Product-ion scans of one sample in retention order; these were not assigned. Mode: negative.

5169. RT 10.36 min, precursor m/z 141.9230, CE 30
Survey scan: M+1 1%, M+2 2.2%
99.9248 999
109.9330 113
100.9247 65
141.9236 43

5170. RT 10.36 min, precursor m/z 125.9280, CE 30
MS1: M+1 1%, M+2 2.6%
125.9282 999
94.9805 20
67.8911 19
55.0515 17

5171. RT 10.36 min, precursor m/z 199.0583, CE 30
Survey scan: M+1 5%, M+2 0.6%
61.9871 999

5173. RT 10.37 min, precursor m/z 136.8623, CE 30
136.8627 999
99.9249 489
65.9973 133
66.0085 106
65.0133 103
93.0337 101
79.9560 87

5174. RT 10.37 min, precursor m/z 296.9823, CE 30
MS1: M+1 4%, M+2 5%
112.9845 999
68.9945 463
164.9967 90
215.8750 87
144.0195 84
149.0709 77
197.0932 77

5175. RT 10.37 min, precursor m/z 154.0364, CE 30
127.0254 999
85.0032 896
87.9995 805
103.9941 154
66.0084 66

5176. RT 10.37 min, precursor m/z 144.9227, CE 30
80.9946 999
115.9197 712
118.0148 63

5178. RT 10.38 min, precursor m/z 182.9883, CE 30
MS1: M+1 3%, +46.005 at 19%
112.9846 999
68.9945 595

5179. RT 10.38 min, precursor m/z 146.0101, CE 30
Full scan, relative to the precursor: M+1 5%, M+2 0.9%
61.9871 999
146.0098 84

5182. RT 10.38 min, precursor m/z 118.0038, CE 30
66.0085 999
118.0041 191
100.9251 74

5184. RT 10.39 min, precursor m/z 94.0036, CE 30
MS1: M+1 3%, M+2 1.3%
94.0035 999
79.9562 281
50.9474 243
75.5205 217
80.3441 209
54.1129 174

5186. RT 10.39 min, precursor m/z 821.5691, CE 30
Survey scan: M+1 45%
61.9871 999
281.2503 56
660.1196 44

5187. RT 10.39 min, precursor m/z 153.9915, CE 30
127.0253 999
87.9992 737
85.0033 700
153.9913 699
112.1266 69

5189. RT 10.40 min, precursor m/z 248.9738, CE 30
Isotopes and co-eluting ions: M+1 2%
248.9747 999
165.0234 160
222.6410 127
108.6989 116
113.1914 115
92.6295 111
76.5175 105
56.5805 105
102.8075 104
108.3168 101

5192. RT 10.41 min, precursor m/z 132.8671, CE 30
132.8672 999
68.9946 967
115.9199 265
112.9848 241

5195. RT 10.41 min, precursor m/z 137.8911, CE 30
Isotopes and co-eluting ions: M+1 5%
137.8911 999
96.9591 286
108.0208 80
93.0334 48
80.9639 36
99.9820 34

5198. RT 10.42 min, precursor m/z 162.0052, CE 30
115.9199 999
118.0152 160
66.0085 104
116.9201 78
61.9872 73

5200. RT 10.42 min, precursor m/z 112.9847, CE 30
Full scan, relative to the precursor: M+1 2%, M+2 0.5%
68.9946 999

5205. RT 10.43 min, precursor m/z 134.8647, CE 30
134.8653 999
99.9249 545

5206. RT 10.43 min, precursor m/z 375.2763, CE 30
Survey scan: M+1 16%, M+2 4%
165.0061 999
274.1234 689
164.9904 678
201.9474 638
180.9677 633

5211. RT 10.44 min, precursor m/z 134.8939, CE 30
134.8939 999
99.9247 33

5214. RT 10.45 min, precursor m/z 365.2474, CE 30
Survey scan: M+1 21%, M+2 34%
165.0202 999
345.1573 605
204.0698 543
54.0251 412

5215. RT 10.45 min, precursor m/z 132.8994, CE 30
132.8995 999
68.9946 946
112.9846 348
115.9201 274

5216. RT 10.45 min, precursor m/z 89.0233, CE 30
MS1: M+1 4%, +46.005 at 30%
89.0233 999
81.7206 46
60.8493 43
77.5371 43
59.0052 42
67.1575 40
71.4312 39
57.0285 38

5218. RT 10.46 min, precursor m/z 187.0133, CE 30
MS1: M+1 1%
165.0289 999
66.0086 489
147.1941 479
55.0477 328

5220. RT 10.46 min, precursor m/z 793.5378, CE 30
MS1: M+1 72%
61.9871 999
660.1077 89
165.0304 78
541.7100 48
363.1771 44
218.0343 43
651.5441 42
555.1641 42
281.2520 41

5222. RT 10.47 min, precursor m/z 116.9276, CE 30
116.9277 999
99.9248 265
66.0086 102
90.0088 35
100.9249 34

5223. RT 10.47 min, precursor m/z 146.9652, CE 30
61.9871 999

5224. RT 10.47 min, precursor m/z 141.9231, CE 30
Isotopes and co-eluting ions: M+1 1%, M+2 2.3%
99.9249 999
109.9331 92
100.9250 54
141.9231 51

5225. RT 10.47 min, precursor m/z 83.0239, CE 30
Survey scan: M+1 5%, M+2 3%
83.0240 999
66.9579 143

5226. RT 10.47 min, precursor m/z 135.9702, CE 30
135.9701 999
66.0084 361
99.9246 339
80.9638 320
65.0132 300
93.0195 164
100.9250 158
65.9973 122
109.0510 108
93.0078 61

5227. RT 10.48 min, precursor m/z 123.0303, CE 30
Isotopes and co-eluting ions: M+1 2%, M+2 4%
96.0194 999
53.9817 91

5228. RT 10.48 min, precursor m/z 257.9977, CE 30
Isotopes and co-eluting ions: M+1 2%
237.9918 999
165.0297 416
257.9993 288
149.0559 283
165.0167 212
127.0160 200

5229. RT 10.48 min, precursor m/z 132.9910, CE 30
68.9946 999
112.9847 357
115.9200 307

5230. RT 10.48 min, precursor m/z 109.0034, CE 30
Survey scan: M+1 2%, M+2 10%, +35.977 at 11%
81.9922 999
66.0087 579
100.0952 460

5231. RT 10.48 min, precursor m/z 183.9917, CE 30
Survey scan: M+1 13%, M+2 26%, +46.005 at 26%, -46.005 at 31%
68.9944 999
112.9846 824
113.9879 780
90.0086 484
69.9978 103
157.0260 93
165.0299 84
100.9695 60
51.0199 53

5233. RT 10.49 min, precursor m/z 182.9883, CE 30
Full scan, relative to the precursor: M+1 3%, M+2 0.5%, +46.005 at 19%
112.9846 999
68.9945 599

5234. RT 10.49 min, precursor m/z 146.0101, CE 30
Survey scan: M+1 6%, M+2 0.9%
61.9871 999
146.0102 92

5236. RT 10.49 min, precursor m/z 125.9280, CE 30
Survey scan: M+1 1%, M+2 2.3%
125.9280 999
61.4792 15
87.2125 15
89.5482 15
73.8414 15
63.8589 14
50.1621 14

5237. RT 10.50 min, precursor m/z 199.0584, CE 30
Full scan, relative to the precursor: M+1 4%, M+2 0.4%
61.9871 999

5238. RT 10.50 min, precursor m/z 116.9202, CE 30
99.9249 999
66.0086 241
100.9249 81
90.0088 81

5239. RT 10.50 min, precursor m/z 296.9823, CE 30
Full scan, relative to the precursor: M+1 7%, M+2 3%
112.9846 999
68.9945 570
165.0125 90
165.0245 89
174.9312 68
119.1387 61

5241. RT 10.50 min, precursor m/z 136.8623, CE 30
136.8625 999
99.9249 310
66.0083 198
65.9972 87
93.0197 80
65.0132 70

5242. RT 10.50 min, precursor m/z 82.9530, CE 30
82.9529 999
66.9579 50

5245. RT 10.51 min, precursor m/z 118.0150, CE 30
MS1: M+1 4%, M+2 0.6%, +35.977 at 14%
66.0086 999
118.0150 724
100.9250 91

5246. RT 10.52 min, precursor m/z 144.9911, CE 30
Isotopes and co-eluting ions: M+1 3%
80.9946 999
115.9196 704
118.0153 51
62.9874 48

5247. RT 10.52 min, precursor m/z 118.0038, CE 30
66.0085 999
118.0039 194
100.9250 75

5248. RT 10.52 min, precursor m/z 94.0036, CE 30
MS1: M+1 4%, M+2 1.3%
94.0036 999
66.0084 274
85.6440 206
64.2334 193
60.4199 180

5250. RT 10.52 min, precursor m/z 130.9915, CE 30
61.9871 999

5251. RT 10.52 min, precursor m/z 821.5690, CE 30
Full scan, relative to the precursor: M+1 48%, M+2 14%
61.9871 999
165.0183 52
281.2498 47

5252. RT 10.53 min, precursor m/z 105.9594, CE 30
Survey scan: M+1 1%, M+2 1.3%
105.9594 999
65.0133 31
80.4844 27
57.2539 26

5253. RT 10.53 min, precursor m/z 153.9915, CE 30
127.0253 999
87.9995 857
153.9917 856
85.0033 813
103.9944 85
147.9509 82
137.0564 63
78.0745 61

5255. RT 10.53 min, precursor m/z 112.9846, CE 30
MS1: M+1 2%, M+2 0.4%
68.9946 999

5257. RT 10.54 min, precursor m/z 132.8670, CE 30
132.8672 999
68.9946 820
115.9199 292
112.9849 197

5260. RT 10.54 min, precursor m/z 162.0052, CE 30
115.9199 999
118.0152 213
66.0086 125
116.9202 85
61.9871 81
118.9916 65

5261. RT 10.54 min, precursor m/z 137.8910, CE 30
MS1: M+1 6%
137.8908 999
96.9590 704
108.0208 190
77.9643 81

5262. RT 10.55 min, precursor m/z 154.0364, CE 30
87.9994 999
127.0255 904
85.0033 672
103.9945 92
68.9946 61
66.0085 57
52.0236 50
53.9210 44

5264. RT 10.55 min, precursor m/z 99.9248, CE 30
99.9247 999
78.5876 23
87.9345 20
81.2650 18
86.0354 17

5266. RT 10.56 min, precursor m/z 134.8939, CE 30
134.8939 999
99.9247 33
92.0246 5

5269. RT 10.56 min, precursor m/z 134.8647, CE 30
134.8651 999
99.9248 282

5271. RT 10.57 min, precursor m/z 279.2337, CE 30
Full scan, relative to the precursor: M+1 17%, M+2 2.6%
279.2335 999
165.0187 123
215.8349 72
93.9271 69
156.1112 63
68.0382 53

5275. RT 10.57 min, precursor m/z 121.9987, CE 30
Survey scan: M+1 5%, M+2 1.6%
96.0194 999
61.9870 214
106.6637 174
65.0487 135
65.1379 134

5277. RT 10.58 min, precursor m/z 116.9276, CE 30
116.9276 999
99.9248 232
66.0085 183
90.0087 45
100.9249 28

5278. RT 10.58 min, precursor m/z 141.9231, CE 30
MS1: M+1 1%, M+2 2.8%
99.9248 999
109.9330 103
100.9249 72
141.9232 51

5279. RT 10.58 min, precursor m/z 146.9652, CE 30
61.9872 999

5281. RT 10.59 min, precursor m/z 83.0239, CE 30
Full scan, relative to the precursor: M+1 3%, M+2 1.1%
83.0240 999
66.9580 181

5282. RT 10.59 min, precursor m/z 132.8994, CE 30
68.9946 999
132.8995 771
115.9200 306
112.9847 267
115.0027 49

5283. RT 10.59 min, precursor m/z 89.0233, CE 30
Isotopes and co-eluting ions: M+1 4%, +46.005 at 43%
89.0233 999
55.0105 75
68.9216 66
73.9372 65

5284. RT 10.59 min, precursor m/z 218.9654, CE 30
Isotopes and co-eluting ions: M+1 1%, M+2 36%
112.9848 999
165.0219 333
198.8313 213
68.9945 199
59.0505 196
184.1415 188
117.0328 173
84.0163 168

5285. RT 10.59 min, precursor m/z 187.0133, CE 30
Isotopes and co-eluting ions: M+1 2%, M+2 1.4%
165.0167 999
66.0085 730
184.8883 614
71.9308 489

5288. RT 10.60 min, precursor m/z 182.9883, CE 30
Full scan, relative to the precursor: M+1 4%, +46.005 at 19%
112.9847 999
68.9946 642

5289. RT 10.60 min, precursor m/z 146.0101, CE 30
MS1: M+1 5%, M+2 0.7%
61.9871 999
146.0104 57

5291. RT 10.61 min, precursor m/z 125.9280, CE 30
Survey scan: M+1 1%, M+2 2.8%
125.9281 999
96.9593 20
75.9916 15

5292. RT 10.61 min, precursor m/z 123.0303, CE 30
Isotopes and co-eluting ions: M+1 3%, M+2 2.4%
96.0192 999
79.9561 100
65.9972 88
113.8633 70

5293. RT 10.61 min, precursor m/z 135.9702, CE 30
135.9704 999
65.0133 324
93.0195 249
66.0084 235
99.9247 170
80.9641 164
105.9597 73
65.9971 57
100.9248 49
125.0075 43

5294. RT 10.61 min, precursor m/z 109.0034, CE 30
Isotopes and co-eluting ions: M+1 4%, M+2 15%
81.9921 999
71.2580 242
92.6255 240
96.6908 235
73.8065 223
53.1911 219
96.2194 213
53.2108 196
50.7165 193
53.1243 181

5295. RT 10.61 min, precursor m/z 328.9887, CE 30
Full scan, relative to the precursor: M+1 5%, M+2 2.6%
144.9912 999
165.0223 170
179.8902 123
118.0444 118
73.8902 106

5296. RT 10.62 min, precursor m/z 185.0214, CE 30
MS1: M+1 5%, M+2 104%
90.0087 999
185.0218 236
158.0462 70
165.0128 68
118.0153 57
142.1694 54
66.0084 46

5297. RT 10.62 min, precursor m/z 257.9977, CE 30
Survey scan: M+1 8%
237.9916 999
165.0191 363
214.8323 247
58.0135 189
107.9112 182
75.8815 149

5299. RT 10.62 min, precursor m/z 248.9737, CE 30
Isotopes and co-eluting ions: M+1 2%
248.9736 999
165.0168 94
156.3874 70
165.2706 55
91.6871 50
128.9663 49

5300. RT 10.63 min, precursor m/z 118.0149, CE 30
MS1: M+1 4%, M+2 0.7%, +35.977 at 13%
66.0086 999
118.0151 782
100.9250 52

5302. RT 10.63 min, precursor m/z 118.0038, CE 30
66.0085 999
118.0041 184
100.9250 56

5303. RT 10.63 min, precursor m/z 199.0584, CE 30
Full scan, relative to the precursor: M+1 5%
61.9872 999

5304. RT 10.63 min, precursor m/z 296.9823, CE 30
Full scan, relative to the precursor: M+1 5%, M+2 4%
112.9846 999
68.9945 625
165.0172 87
164.9618 53
183.0120 49
285.0362 44
157.1910 42

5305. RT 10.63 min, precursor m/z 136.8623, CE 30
136.8623 999
99.9247 252
66.0084 202
65.0133 199
65.9974 71
80.9638 59
95.9752 54
79.9563 50
93.0196 49
109.9985 48

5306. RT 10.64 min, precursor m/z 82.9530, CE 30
82.9530 999
66.9580 56

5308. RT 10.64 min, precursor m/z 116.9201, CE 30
99.9249 999
66.0086 689
90.0088 157
100.9250 138

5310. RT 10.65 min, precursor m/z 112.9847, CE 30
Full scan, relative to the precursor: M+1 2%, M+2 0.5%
68.9946 999

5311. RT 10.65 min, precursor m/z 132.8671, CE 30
132.8672 999
68.9946 433
115.9200 175
112.9844 134
90.0083 25
65.9972 21

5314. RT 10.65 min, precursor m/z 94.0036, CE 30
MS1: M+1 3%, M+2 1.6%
94.0037 999
79.9561 327
66.0086 227
75.3057 172
68.4890 163
57.1890 143

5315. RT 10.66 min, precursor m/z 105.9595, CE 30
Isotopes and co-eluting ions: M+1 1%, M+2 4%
105.9595 999
65.0132 71
51.3075 15

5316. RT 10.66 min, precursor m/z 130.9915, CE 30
61.9872 999

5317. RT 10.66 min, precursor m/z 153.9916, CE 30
87.9993 999
153.9918 957
127.0254 925
85.0031 586
96.9589 69
89.9466 55
145.9505 52
68.9944 48
66.0084 47
79.1125 46

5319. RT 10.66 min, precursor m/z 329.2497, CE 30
144.9913 999
165.0115 198
181.0992 111
52.9339 94

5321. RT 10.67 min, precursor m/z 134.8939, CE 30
134.8940 999
99.9246 25
125.9927 5

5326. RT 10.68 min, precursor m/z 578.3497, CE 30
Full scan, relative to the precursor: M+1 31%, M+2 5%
61.9871 999
165.0160 44

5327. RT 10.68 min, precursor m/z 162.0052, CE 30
115.9199 999
118.0151 275
66.0086 166
61.9872 87
116.9198 66
118.9916 44

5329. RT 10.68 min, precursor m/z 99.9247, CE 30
99.9248 999
60.0349 16
82.9776 15
68.9031 15

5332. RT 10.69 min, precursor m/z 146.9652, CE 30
61.9871 999

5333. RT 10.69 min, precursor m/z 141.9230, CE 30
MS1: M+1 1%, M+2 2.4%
99.9248 999
109.9330 103
100.9249 64
141.9229 59

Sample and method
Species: Homo sapiens
Mass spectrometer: Thermo Q Exactive Orbitrap
Preparation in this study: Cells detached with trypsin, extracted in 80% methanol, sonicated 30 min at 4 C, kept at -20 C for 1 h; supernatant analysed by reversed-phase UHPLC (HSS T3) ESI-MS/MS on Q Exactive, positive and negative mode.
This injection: time: 24 h; material: cultured cells; method: negative mode, reversed phase; strain: 5637 bladder cancer cell line; chromatography: Reversed phase; Acquity UPLC HSS T3 (150 x 2.1mm,1.8um)
Data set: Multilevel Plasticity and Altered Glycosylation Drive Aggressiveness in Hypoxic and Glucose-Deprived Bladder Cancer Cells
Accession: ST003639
